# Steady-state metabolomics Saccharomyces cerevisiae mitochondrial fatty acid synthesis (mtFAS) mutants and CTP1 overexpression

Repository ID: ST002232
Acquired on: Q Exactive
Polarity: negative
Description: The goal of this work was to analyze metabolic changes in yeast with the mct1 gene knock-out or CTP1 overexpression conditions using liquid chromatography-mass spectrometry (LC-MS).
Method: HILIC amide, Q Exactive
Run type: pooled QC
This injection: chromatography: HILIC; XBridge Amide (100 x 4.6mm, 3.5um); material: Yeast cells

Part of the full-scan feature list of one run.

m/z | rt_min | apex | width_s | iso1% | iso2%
332.138 | 2.75 | 1.8e6 | 2 | - | -
303.111 | 2.75 | 1.8e6 | 4 | - | -
199.099 | 2.75 | 1.7e6 | 3 | - | -
269.079 | 2.75 | 1.6e6 | 1 | - | -
265.084 | 2.75 | 1.6e6 | 3 | - | -
309.122 | 2.75 | 1.5e6 | 3 | - | -
188.047 | 2.75 | 1.4e6 | 2 | - | -
296.126 | 2.75 | 1.3e6 | 2 | - | -
261.089 | 2.75 | 1.3e6 | 3 | - | -
201.098 | 2.75 | 1.3e6 | 2 | - | -
231.100 | 2.75 | 1.3e6 | 6 | - | -
333.121 | 2.75 | 1.2e6 | 4 | - | -
306.111 | 2.75 | 1.2e6 | 3 | - | -
289.095 | 2.75 | 1.2e6 | 3 | - | -
225.078 | 2.75 | 1.2e6 | 4 | - | -
137.084 | 2.75 | 1.2e6 | 16 | - | -
331.142 | 2.75 | 1.1e6 | 2 | - | -
307.106 | 2.75 | 1.1e6 | 1 | - | -
281.127 | 2.75 | 1.1e6 | 4 | - | -
256.120 | 2.75 | 1.1e6 | 3 | - | -
178.074 | 2.75 | 1.1e6 | 7 | - | -
346.153 | 2.75 | 1.0e6 | 2 | - | -
190.082 | 2.75 | 1.0e6 | 3 | - | -
329.125 | 2.75 | 1.0e6 | 6 | - | -
217.109 | 2.75 | 9.7e5 | 9 | - | -
152.083 | 2.75 | 9.5e5 | 2 | - | -
134.895 | 2.76 | 4.4e6 | 2 | - | -
297.120 | 2.77 | 2.1e6 | 6 | - | -
300.142 | 2.77 | 1.4e6 | 4 | - | -
297.141 | 2.77 | 6.7e6 | 2 | - | -
771.530 | 2.77 | 5.2e6 | 1 | 43 | -
788.545 | 2.77 | 4.1e6 | 2 | 61 | -
297.148 | 2.77 | 2.9e6 | 7 | - | -
297.152 | 2.77 | 2.5e6 | 3 | - | -
774.529 | 2.77 | 2.4e6 | 1 | 61 | -
552.331 | 2.77 | 1.2e6 | 8 | - | -
73.029 | 2.77 | 1.1e6 | 6 | - | -
764.499 | 2.77 | 9.5e5 | 3 | - | -
82.030 | 2.78 | 5.3e6 | 4 | - | -
89.018 | 2.78 | 1.1e6 | 1 | - | -
